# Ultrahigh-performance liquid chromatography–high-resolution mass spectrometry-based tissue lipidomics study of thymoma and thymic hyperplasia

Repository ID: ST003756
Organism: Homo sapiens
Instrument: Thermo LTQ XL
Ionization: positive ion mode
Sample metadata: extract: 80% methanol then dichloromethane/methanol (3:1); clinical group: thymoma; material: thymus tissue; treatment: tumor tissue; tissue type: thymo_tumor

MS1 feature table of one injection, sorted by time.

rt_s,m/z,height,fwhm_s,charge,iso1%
875,429.396,1.6e4,21,-,-
875,780.634,1.4e4,45,-,-
876,904.714,6.3e4,11,1,50
876,681.483,3.9e4,47,-,-
877,666.603,7.8e4,14,1,42
877,668.619,4.1e4,6,1,41
877,661.516,3.1e4,6,1,39
877,812.542,2.6e4,39,-,-
877,826.631,1.3e4,26,-,-
878,645.542,5.4e4,7,1,33
878,724.658,1.4e4,8,-,-
879,758.605,5.6e4,8,1,36
880,854.699,9.5e4,12,1,51
880,808.621,9.3e4,7,1,45
880,580.603,3.8e4,7,1,49
880,814.559,3.7e4,66,-,-
880,784.621,2.4e4,17,1,53
880,1037.954,1.3e4,7,-,-
880,1015.973,7.7e4,7,1,59
880,654.615,5.3e4,7,1,39
880,663.453,1.6e4,33,-,-
880,860.652,1.5e4,7,-,-
880,200.099,1.4e4,16,-,-
882,989.958,6.8e4,7,1,67
882,628.600,4.6e4,7,1,40
882,798.680,2.6e4,7,1,45
882,1011.938,1.3e4,7,1,70
883,658.648,3.7e4,7,1,35
884,810.637,2.2e4,11,1,76
885,708.511,4.5e4,55,1,45
886,384.336,3.3e4,7,-,-
886,764.639,1.3e4,51,-,-
887,670.610,9.8e4,7,1,39
887,686.584,1.8e4,8,1,47
888,870.694,1.1e5,10,1,48
888,630.618,8.4e4,7,1,39
888,920.709,4.7e4,11,1,65
888,1031.968,3.6e4,6,1,59
888,1053.949,1.8e4,11,1,87
888,338.328,1.4e4,28,-,-
889,680.480,1.1e5,46,-,-
889,881.717,3.3e4,9,1,37
889,198.226,2.1e4,22,-,-
890,622.613,1.2e5,6,1,33
890,200.101,1.5e4,11,-,-
890,657.585,1.3e4,21,-,-
891,674.644,1.4e4,8,1,61
892,894.693,3.0e4,10,1,69
892,816.647,1.8e4,7,-,-
893,710.629,1.2e5,7,1,36
893,656.581,3.6e4,19,-,-
893,896.710,3.6e4,14,1,42
893,837.679,2.4e4,8,1,42
893,815.729,2.1e4,8,1,60
893,885.661,1.5e4,12,1,63
893,703.526,1.3e4,7,-,-
894,734.629,7.2e4,8,1,41
894,736.645,7.0e4,7,1,47
894,815.741,2.0e4,10,-,-
894,687.552,1.3e4,7,1,47
894,762.659,1.9e4,15,1,53
895,828.646,2.3e4,13,1,47
895,906.774,2.1e4,24,-,-
898,802.631,3.6e4,8,1,60
898,646.648,2.5e4,8,1,49
898,760.643,1.8e4,20,1,57
899,906.258,4.4e4,7,1,74
899,384.336,2.6e4,11,1,23
899,860.732,1.4e4,31,1,83
900,812.697,9.3e4,7,-,-
900,170.066,4.7e4,122,-,-
900,932.789,1.5e4,55,-,-
901,665.691,3.8e4,7,1,34
901,650.645,2.6e4,10,1,56
901,794.685,1.6e4,13,-,-
901,755.655,1.3e4,9,-,-
901,1003.972,1.3e4,7,1,68
903,887.751,1.5e4,26,-,-
904,874.652,2.8e4,12,1,42
905,912.763,2.0e4,25,-,-
907,125.986,1.3e4,45,-,-
908,830.700,1.0e5,11,1,46
908,906.731,3.8e4,12,1,59
908,857.717,2.2e4,15,1,33
908,636.628,1.9e4,7,1,59
909,829.713,2.1e4,12,-,-
911,880.715,8.4e4,11,1,56
911,856.714,3.9e4,15,-,-
911,642.602,3.2e4,23,-,-
911,384.337,2.3e4,17,-,-
911,429.415,1.5e4,34,-,-
911,804.682,1.2e4,11,1,57
913,311.014,6.8e4,150,-,-
913,812.653,1.5e4,12,1,56
913,668.617,1.5e4,7,1,34
913,836.650,1.3e4,7,1,61
914,660.664,4.0e4,8,1,52
915,427.389,1.6e4,80,-,-
915,643.606,1.2e4,33,-,-
915,608.634,4.3e4,7,1,31
916,1017.989,3.8e4,9,1,64
916,656.630,3.1e4,7,1,40
918,250.956,3.3e4,113,-,-
918,634.635,1.4e4,8,-,-
919,738.660,6.2e4,10,1,41
919,872.709,2.9e4,13,1,51
919,846.292,1.8e4,14,1,66
919,1052.786,1.7e4,6,1,85
919,898.724,1.7e4,14,1,55
920,764.676,5.3e4,8,1,47
920,684.613,3.8e4,17,1,40
920,886.748,2.2e4,27,-,-
920,904.758,1.7e4,42,-,-
920,198.230,1.5e4,7,-,-
921,205.075,1.6e4,83,-,-
921,940.795,1.4e4,28,1,59
922,130.159,2.1e4,66,-,-
922,230.175,1.4e4,42,-,-
923,650.645,8.2e4,6,1,39
923,864.765,3.6e4,41,1,51
923,862.748,2.9e4,44,1,57
923,338.330,1.5e4,6,-,-
924,762.661,6.5e4,17,1,44
924,788.676,6.3e4,12,1,41
924,1026.787,1.5e4,10,1,56
925,916.796,8.4e4,31,1,52
925,893.719,1.7e4,23,1,50
926,888.766,1.0e5,16,1,48
926,942.811,2.1e4,21,1,60
927,914.780,5.4e4,20,1,50
927,830.662,1.5e4,8,1,61
928,113.107,2.2e4,81,-,-
929,814.690,3.4e4,15,-,-
929,429.393,1.4e4,4,-,-
932,790.691,1.9e4,18,-,-
932,648.664,1.7e4,11,1,50
933,891.784,6.4e4,37,-,-
934,171.149,7.7e4,150,-,-
935,111.091,1.4e4,17,-,-
936,457.436,2.7e4,69,-,-
936,115.123,1.4e4,67,-,-
936,429.419,1.2e4,46,-,-
937,882.733,3.3e4,7,1,67
937,840.706,2.2e4,14,1,53
938,436.341,2.4e4,67,-,-
940,892.738,2.9e4,14,1,59
940,920.310,2.5e4,12,1,73
940,800.748,2.4e4,11,1,58
940,443.420,1.6e4,56,-,-
941,866.780,2.1e4,18,1,71
941,866.721,1.7e4,20,1,67
942,766.692,4.1e4,9,-,-
942,712.644,4.0e4,15,1,37
942,104.070,1.3e4,27,-,-
943,636.665,1.6e4,9,1,56
944,946.843,1.5e4,22,1,67
944,897.752,1.4e4,10,-,-
945,890.781,1.2e5,37,-,-
945,892.797,1.0e5,15,1,53
945,918.812,9.6e4,16,1,48
945,769.630,1.6e4,9,1,60
946,944.826,2.1e4,35,1,58
946,795.646,1.5e4,11,1,57
946,198.229,1.3e4,8,-,-
946,895.735,1.8e4,35,1,60
946,811.621,1.3e4,10,1,42
947,821.662,1.8e4,11,1,59
947,1054.818,1.7e4,12,1,79
947,837.635,1.6e4,9,1,62
948,844.739,9.4e4,10,1,45
950,1004.803,1.7e4,15,1,81
952,116.070,4.7e4,142,-,-
952,871.757,3.5e4,12,1,26
952,114.066,2.5e4,79,-,-
952,1030.819,1.3e4,29,1,75
953,752.675,1.9e4,15,1,50
953,863.651,1.7e4,14,1,49
953,847.677,1.5e4,14,1,53
953,918.753,1.5e4,17,-,-
954,125.107,1.9e4,49,-,-
955,384.336,2.4e4,18,-,-
955,889.667,1.4e4,14,1,65
956,908.749,5.4e4,13,1,71
956,189.097,2.2e4,86,-,-
956,873.693,1.7e4,14,1,77
957,899.709,3.4e4,10,1,66
957,776.749,3.3e4,7,1,53
957,994.329,1.8e4,14,1,97
957,198.227,1.4e4,34,-,-
958,915.683,3.6e4,9,1,65
958,944.769,2.1e4,8,1,67
960,847.822,4.0e4,7,1,46
961,778.691,2.6e4,18,1,48
961,137.046,1.7e4,55,-,-
961,485.467,1.5e4,53,1,35
962,116.143,6.5e4,85,-,-
963,894.810,2.6e4,16,1,53
963,198.230,1.4e4,5,-,-
964,804.707,1.6e4,21,-,-
965,771.647,1.7e4,4,1,33
966,740.676,6.2e4,11,1,35
966,797.663,2.8e4,7,1,43
967,839.653,3.0e4,7,1,53
967,813.636,1.6e4,8,1,55
967,856.739,1.5e4,11,1,83
967,882.750,1.5e4,14,1,53
968,823.678,3.8e4,7,1,54
969,849.694,5.3e4,12,1,57
969,821.728,2.2e4,12,-,-
969,1185.038,1.3e4,12,1,58
970,163.004,1.0e5,8,-,-
970,163.116,8.9e4,7,-,-
970,865.668,4.8e4,9,1,71
970,163.226,1.3e4,8,-,-
971,870.712,2.3e4,16,-,-
971,1007.822,1.2e4,12,-,-
971,384.337,3.2e4,40,-,-
971,844.710,3.1e4,8,1,58
971,844.776,2.5e4,11,1,72
971,870.831,1.8e4,9,1,56
971,870.675,1.8e4,11,-,-
971,280.264,1.3e4,40,-,-
972,871.788,3.6e4,13,-,-
972,844.786,2.0e4,7,-,-
973,917.698,8.8e4,14,1,61
973,875.709,7.3e4,15,-,-
973,198.230,2.8e4,14,-,-
973,102.869,1.8e4,6,-,-
973,338.323,1.5e4,7,-,-
973,224.196,1.4e4,11,-,-
974,901.724,9.5e4,14,1,58
974,897.804,4.5e4,10,-,-
974,102.757,4.1e4,12,-,-
974,200.100,1.8e4,6,-,-
974,1032.835,1.6e4,27,-,-
974,974.816,1.3e4,35,-,-
974,384.369,1.3e4,20,-,-
975,891.684,5.7e4,16,1,63
975,896.740,5.0e4,8,-,-
975,896.683,1.9e4,9,1,72
975,901.794,1.3e4,13,-,-
976,946.785,9.2e4,10,1,60
976,876.713,4.8e4,14,1,28
976,170.066,3.3e4,30,-,-
976,899.808,2.6e4,5,-,-
976,1068.349,1.9e4,13,1,93
976,1006.818,1.9e4,16,-,-
976,429.509,1.4e4,12,-,-
978,849.839,2.6e4,5,1,64
979,832.740,1.1e5,10,1,43
979,896.723,2.4e4,16,-,-
979,871.728,1.4e4,5,-,-
980,780.708,8.4e4,16,1,50
980,754.692,2.8e4,15,1,44
981,830.795,1.8e4,9,1,57
981,806.724,1.2e5,12,1,41
981,912.801,1.9e4,10,-,-
981,384.364,1.2e4,18,-,-
982,163.228,5.1e4,5,-,-
982,163.339,2.7e4,6,-,-
982,927.740,1.9e4,6,1,44
983,102.534,6.8e4,6,-,-
983,102.645,3.7e4,6,-,-
983,943.715,1.6e4,6,1,81
984,910.785,1.5e4,7,-,-
985,850.778,3.2e4,5,-,-
985,198.230,3.0e4,8,-,-
985,384.334,2.6e4,25,-,-
985,799.679,1.5e4,6,1,61
986,851.710,8.3e4,13,1,53
986,867.685,6.1e4,8,1,64
986,847.734,4.4e4,9,-,-
986,825.694,3.1e4,13,1,76
986,841.670,2.8e4,7,1,39
986,820.773,2.5e4,9,-,-
986,1142.368,1.3e4,11,1,95
987,876.792,7.0e4,5,-,-
987,768.707,6.8e4,13,1,48
988,873.730,6.6e4,4,-,-
988,211.692,1.9e4,12,-,-
988,847.682,1.7e4,11,-,-
989,898.739,6.4e4,4,1,62
989,847.673,1.6e4,8,-,-
989,385.339,1.4e4,21,-,-
990,846.814,2.9e4,4,-,-
990,903.810,2.9e4,12,-,-
990,855.745,2.1e4,8,-,-
990,873.896,2.1e4,8,-,-
990,873.881,2.0e4,8,-,-
990,916.795,1.7e4,18,1,63
990,873.662,1.5e4,11,-,-
990,873.647,1.5e4,11,-,-
990,618.493,1.3e4,4,-,-
990,339.334,1.3e4,11,-,-
991,218.196,4.5e4,10,2,22
991,200.102,3.4e4,13,-,-
991,847.722,3.2e4,6,-,-
991,224.700,3.0e4,10,2,26
991,218.446,2.3e4,9,-,-
991,929.824,2.2e4,12,-,-
991,882.759,1.8e4,10,-,-
991,966.394,1.8e4,12,-,-
991,224.950,1.8e4,10,-,-
991,873.672,1.6e4,9,-,-
991,942.810,1.5e4,15,-,-
991,1043.839,1.4e4,12,-,-
991,873.115,1.4e4,8,-,-
991,770.714,1.3e4,12,-,-
991,903.739,1.1e5,15,1,60
991,873.806,1.1e5,9,1,37
991,919.713,9.7e4,15,1,78
991,338.332,3.3e4,8,-,-
991,429.510,2.3e4,4,-,-
991,338.327,2.1e4,9,-,-
991,940.805,1.5e4,9,-,-
991,914.791,1.5e4,12,-,-
991,873.101,1.3e4,6,2,67
992,872.819,1.0e5,6,1,46
992,898.832,7.7e4,11,1,60
992,872.692,6.3e4,8,1,67
992,872.862,5.8e4,9,1,69
992,898.698,4.4e4,7,1,49
992,898.881,4.2e4,9,1,68
992,899.701,2.9e4,9,-,-
992,872.654,2.3e4,11,-,-
992,956.862,1.3e4,9,-,-
993,872.726,1.0e5,11,1,57
993,872.675,5.0e4,10,-,-
993,899.738,4.2e4,7,-,-
993,872.885,3.0e4,7,-,-
993,200.105,2.9e4,7,-,-
993,872.603,1.4e4,12,3,170
993,384.372,1.3e4,19,-,-
995,901.826,3.2e4,8,-,-
995,102.981,2.8e4,13,-,-
996,940.827,1.4e4,13,-,-
997,873.729,3.3e4,4,-,-
998,976.832,1.7e4,11,-,-
999,782.723,5.8e4,13,1,50
999,912.799,3.7e4,7,1,68
999,914.815,3.4e4,7,1,60
999,102.757,7.8e4,10,-,-
999,102.869,4.0e4,7,-,-
999,978.847,1.9e4,5,1,46
999,121.120,1.7e4,8,-,-
999,929.755,1.6e4,7,1,61
999,338.335,1.5e4,6,-,-
999,436.341,1.5e4,8,-,-
1000,384.357,4.1e4,16,-,-
1004,848.690,3.1e4,8,1,40
1004,827.710,1.8e4,18,-,-
1005,849.816,4.0e4,12,-,-
1005,848.825,2.7e4,16,-,-
1005,900.907,2.3e4,15,-,-
1005,870.704,2.1e4,17,-,-
1005,848.876,1.7e4,9,-,-
1006,901.777,6.9e4,11,-,-
1006,875.014,2.8e4,8,-,-
1006,849.734,2.7e4,12,-,-
1006,212.196,1.8e4,12,-,-
1006,849.709,1.7e4,6,-,-
1006,200.098,1.4e4,9,-,-
1007,921.729,8.7e4,16,-,-
1007,218.700,5.6e4,11,2,20
1007,200.103,4.3e4,11,-,-
1007,903.840,4.3e4,13,-,-
1007,875.915,3.8e4,8,-,-
1007,218.950,2.9e4,11,-,-
1007,273.494,2.7e4,12,-,-
1007,875.029,2.7e4,9,-,-
1007,874.540,2.4e4,6,-,-
1007,800.402,2.4e4,10,-,-
1007,966.371,2.4e4,11,-,-
1007,875.970,2.1e4,7,-,-
1007,225.454,2.1e4,11,-,-
1007,942.845,1.9e4,15,-,-
1007,822.720,1.7e4,5,-,-
1007,198.147,1.7e4,8,-,-
1007,315.552,1.6e4,9,-,-
1007,198.309,1.6e4,9,-,-
1007,874.411,1.5e4,8,-,-
1007,221.916,1.3e4,10,-,-
1007,984.892,1.3e4,7,-,-
1007,875.832,1.2e5,9,1,32
1007,896.717,7.9e4,16,1,33
1007,283.742,7.8e4,15,-,-
1007,198.229,6.6e4,11,-,-
1007,849.805,5.2e4,8,1,29
1007,875.883,4.3e4,10,-,-
1007,225.203,3.5e4,11,-,-
1007,338.330,2.7e4,10,-,-
1007,429.501,2.6e4,14,-,-
1007,875.066,2.0e4,4,2,96
1007,618.478,1.8e4,14,-,-
1007,883.769,1.7e4,10,-,-
1007,944.827,1.6e4,15,-,-
1007,1045.854,1.6e4,17,-,-
1007,241.595,1.6e4,9,-,-
1007,218.825,1.2e4,9,-,-
1008,900.845,1.2e5,5,1,60
